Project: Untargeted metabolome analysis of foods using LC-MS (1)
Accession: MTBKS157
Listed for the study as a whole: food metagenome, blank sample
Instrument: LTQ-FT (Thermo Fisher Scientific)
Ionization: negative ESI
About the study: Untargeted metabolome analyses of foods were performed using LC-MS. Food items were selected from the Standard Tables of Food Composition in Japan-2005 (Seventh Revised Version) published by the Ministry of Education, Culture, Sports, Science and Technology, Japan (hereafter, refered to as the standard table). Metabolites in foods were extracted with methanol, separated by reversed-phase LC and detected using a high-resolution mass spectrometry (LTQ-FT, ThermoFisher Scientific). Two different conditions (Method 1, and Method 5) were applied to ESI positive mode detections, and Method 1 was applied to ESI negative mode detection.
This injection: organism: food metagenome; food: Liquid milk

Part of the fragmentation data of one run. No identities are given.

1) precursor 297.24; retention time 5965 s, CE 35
183.030 100
279.259 62
184.029 13
196.988 4

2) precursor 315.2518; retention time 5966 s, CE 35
253.278 100
271.133 8
296.762 5

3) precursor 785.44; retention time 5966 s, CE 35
454.287 100
455.302 66
749.593 19
748.370 10
439.386 6
693.315 5
699.706 5
657.161 4
433.382 4

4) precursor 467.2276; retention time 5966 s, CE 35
449.330 100
450.366 30
451.347 4

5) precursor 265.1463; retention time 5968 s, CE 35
247.041 100
205.097 26
197.204 25
222.996 21
219.018 19
79.892 19
193.159 7
207.154 6
134.954 6
159.022 5
195.204 4
216.931 4

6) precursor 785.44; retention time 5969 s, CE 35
454.157 100
455.186 75
749.517 18
439.470 5
748.541 4
767.071 4
469.272 3

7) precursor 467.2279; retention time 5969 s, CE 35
449.363 100
450.419 24
451.441 5
448.233 3

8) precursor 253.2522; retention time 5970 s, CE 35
225.232 100
235.138 56
209.113 21
211.182 21
207.081 8
210.227 7
177.070 6
181.078 5
185.023 4
216.933 3

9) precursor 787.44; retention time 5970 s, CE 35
456.409 100
457.349 91
455.732 55
751.677 27
769.430 20
454.434 13
750.845 12
749.464 8
743.204 8
733.799 7
491.183 6
401.227 6
748.561 4
723.063 4
621.392 4
700.726 4
559.766 3
563.597 3

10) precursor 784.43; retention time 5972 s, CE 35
454.278 100
748.452 17
439.464 4

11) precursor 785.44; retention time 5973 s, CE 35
454.220 100
455.313 64
749.564 23
748.816 10
439.270 6
717.557 5
713.519 4
766.497 3
457.205 3

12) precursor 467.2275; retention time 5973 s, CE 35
449.308 100
450.389 30
451.270 6
423.379 3

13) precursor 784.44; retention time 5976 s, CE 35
454.273 100
748.579 15

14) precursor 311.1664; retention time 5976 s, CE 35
182.946 100
184.039 15
293.314 11
197.001 10
239.137 6
247.131 6
198.026 6
170.047 5
267.332 3

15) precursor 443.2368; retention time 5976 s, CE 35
387.423 100
353.358 42
389.352 35
425.138 31
407.354 29
399.471 19
273.007 18
179.068 16
385.437 14
374.941 10
363.298 9
228.987 9
415.258 8
313.338 8
383.358 7
270.089 6
331.370 6
371.275 6

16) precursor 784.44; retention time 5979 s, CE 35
454.217 100
748.658 18
453.542 8
439.230 3

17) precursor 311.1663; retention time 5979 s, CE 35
182.992 100
184.010 22
293.220 14
197.081 10
198.078 8
267.172 7
247.288 6
170.025 4
239.243 4
210.954 4
249.278 3

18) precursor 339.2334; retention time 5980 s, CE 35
182.955 100
321.251 86
184.075 25
265.258 18
323.199 16
295.365 13
197.094 12
169.985 9
303.132 4
322.131 4
198.103 4
254.198 4
255.052 4
285.073 4
239.212 4
240.057 3
212.068 3
171.111 3

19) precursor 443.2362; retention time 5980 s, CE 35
389.470 100
425.249 71
353.382 52
427.181 31
388.420 30
401.027 28
399.158 28
219.934 22
397.369 21
398.249 21
381.408 21
254.185 20
355.174 18
415.381 18
355.930 17
179.106 16
407.371 15
237.256 15

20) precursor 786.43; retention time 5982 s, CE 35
456.273 100
454.302 21
455.171 15
750.356 11
748.377 10
749.568 9
441.251 5
768.460 4

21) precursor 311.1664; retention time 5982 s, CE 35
183.000 100
184.018 18
293.239 14
197.028 9
239.148 8
198.084 7
267.240 6
170.065 4
247.297 4
240.125 3

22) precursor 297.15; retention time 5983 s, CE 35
183.005 100
279.266 86
225.240 23
184.095 13
197.047 7
211.972 6
233.123 5
198.088 4

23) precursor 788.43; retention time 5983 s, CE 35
458.204 100
457.238 61
456.191 55
770.887 13
752.177 11
640.151 9
725.856 8
443.234 8
744.058 8
751.429 7
477.757 7
750.401 6
752.841 6
702.460 4
387.882 4
714.128 4
455.058 3
742.000 3

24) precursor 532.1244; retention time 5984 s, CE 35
496.189 100
497.384 23
514.413 20
244.016 20
284.957 15
243.181 14
257.999 13
354.891 12
513.724 12
298.963 11
486.237 8
397.420 7
425.387 6
515.234 6
326.940 6
383.356 5
485.311 5
494.214 5

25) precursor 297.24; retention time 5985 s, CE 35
253.261 100
279.259 56
182.955 49
225.255 12
184.034 11
233.188 6
237.232 3

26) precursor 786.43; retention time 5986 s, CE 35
456.206 100
454.296 20
455.277 16
441.440 6
750.825 6
750.080 6
748.265 5
748.975 4

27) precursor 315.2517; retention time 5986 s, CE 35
253.251 100
297.228 61
299.275 4
270.856 4

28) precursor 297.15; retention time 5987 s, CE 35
183.019 100
225.245 26
183.979 18
169.995 4
233.218 4
197.007 4
197.988 4
237.259 4

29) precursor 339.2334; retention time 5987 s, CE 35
321.241 100
183.062 84
183.948 15
197.032 15
323.290 10
265.238 9
169.957 9
275.249 7
311.261 6
198.139 5
295.206 4
239.015 4
225.152 4
240.263 3
155.892 3
276.277 3

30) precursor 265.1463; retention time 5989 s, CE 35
247.147 100
197.212 23
193.189 14
123.130 13
204.156 11
207.037 11
238.179 11
220.270 9
223.138 8
221.088 7
165.137 6
162.183 4
167.039 4
180.986 3
240.919 3

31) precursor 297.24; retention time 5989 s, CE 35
253.268 100
182.997 47
279.259 40
225.222 13
184.022 8

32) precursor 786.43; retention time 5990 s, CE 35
456.361 100
455.249 42
454.257 21
750.640 17
749.874 9
441.279 7
748.447 7

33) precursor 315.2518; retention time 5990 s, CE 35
297.241 100
299.045 4
231.169 3

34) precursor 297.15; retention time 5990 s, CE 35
253.243 100
183.012 59
279.273 53
225.183 21
184.075 10
237.275 4

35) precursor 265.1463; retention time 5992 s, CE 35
247.180 100
221.160 34
237.191 20
209.239 12
207.080 9
80.990 7
197.116 7
110.955 6
229.977 6
157.009 4
219.226 4

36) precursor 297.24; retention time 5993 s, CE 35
253.263 100
279.338 48
182.981 42
225.266 12
184.047 8

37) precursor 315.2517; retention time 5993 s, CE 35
297.267 100
255.188 4
271.137 4

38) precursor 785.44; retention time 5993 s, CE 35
454.214 100
455.204 29
749.500 8
748.508 5

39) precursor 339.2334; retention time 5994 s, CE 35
321.365 100
182.999 94
265.304 20
295.206 12
184.053 12
197.022 9
275.229 8
239.238 7
169.993 6
322.377 5
271.159 4
277.307 4
225.059 3
255.254 3
281.069 3
213.125 3

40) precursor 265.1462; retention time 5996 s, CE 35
247.011 100
223.123 73
237.128 66
79.894 52
211.090 48
221.193 44
249.070 27
235.162 24
194.155 20
229.094 15
112.958 11
136.995 7

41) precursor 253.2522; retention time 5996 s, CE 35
237.235 100
235.198 37
195.932 6
197.129 5
211.240 4

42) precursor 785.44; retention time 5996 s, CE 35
454.217 100
455.274 71
749.662 26
748.513 7
701.787 4
425.423 4

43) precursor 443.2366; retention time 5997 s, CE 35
387.442 100
425.329 25
389.478 15
388.470 11
179.014 9
399.385 8
353.328 8
397.267 7
200.967 4
259.211 4
409.464 4
428.465 4
438.311 4
390.395 4
426.370 3

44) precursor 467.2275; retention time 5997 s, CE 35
449.314 100
450.412 34
451.388 4

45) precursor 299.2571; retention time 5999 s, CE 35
281.269 100
253.251 44
254.305 12
263.241 11
185.068 11
199.230 8
171.133 6
283.172 5
225.119 5
143.013 3
237.253 3

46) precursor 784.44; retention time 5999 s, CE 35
454.257 100
748.609 19
439.298 6
452.132 3

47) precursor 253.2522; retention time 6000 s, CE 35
237.182 100
235.137 46
209.158 17
197.199 9
165.030 6
84.991 6
205.174 5
211.029 5
169.149 5
126.004 5
222.067 5
112.984 4
181.047 4

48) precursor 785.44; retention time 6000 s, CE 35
454.223 100
455.192 52
749.508 16
748.527 11
440.241 3

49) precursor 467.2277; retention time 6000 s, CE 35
449.322 100
450.407 37
448.689 5

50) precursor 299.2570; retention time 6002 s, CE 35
281.273 100
255.281 24
254.278 20
199.153 12
227.272 10
185.001 7
143.104 7
279.207 7
283.293 7
171.158 3

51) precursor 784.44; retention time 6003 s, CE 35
454.201 100
748.559 24

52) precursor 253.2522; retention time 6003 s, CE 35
237.179 100
225.283 69
235.253 27
214.848 4
183.156 4

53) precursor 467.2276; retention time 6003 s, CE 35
449.399 100
450.380 32
448.770 8
451.305 6

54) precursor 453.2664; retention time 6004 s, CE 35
407.311 100
435.277 6

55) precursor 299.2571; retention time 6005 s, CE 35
281.274 100
253.271 53
263.141 16
199.049 14
185.062 12
280.269 10
282.868 10
237.167 4
267.228 4
257.148 3
171.119 3

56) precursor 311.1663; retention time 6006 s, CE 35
182.950 100
184.044 12
196.932 12
293.200 10
170.051 7
247.149 6
198.144 6
249.249 4
239.284 4

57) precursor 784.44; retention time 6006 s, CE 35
454.206 100
748.511 21
439.351 3

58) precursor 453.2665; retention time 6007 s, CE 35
407.409 100
435.216 9

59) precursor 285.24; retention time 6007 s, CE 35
267.066 100
239.299 13
268.212 11
241.161 7
269.239 5
223.051 5
225.177 4

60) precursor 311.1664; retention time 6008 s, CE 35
182.980 100
183.989 19
293.281 15
197.095 13
267.168 8
198.135 5
169.946 5
247.302 5
239.101 4
225.047 3
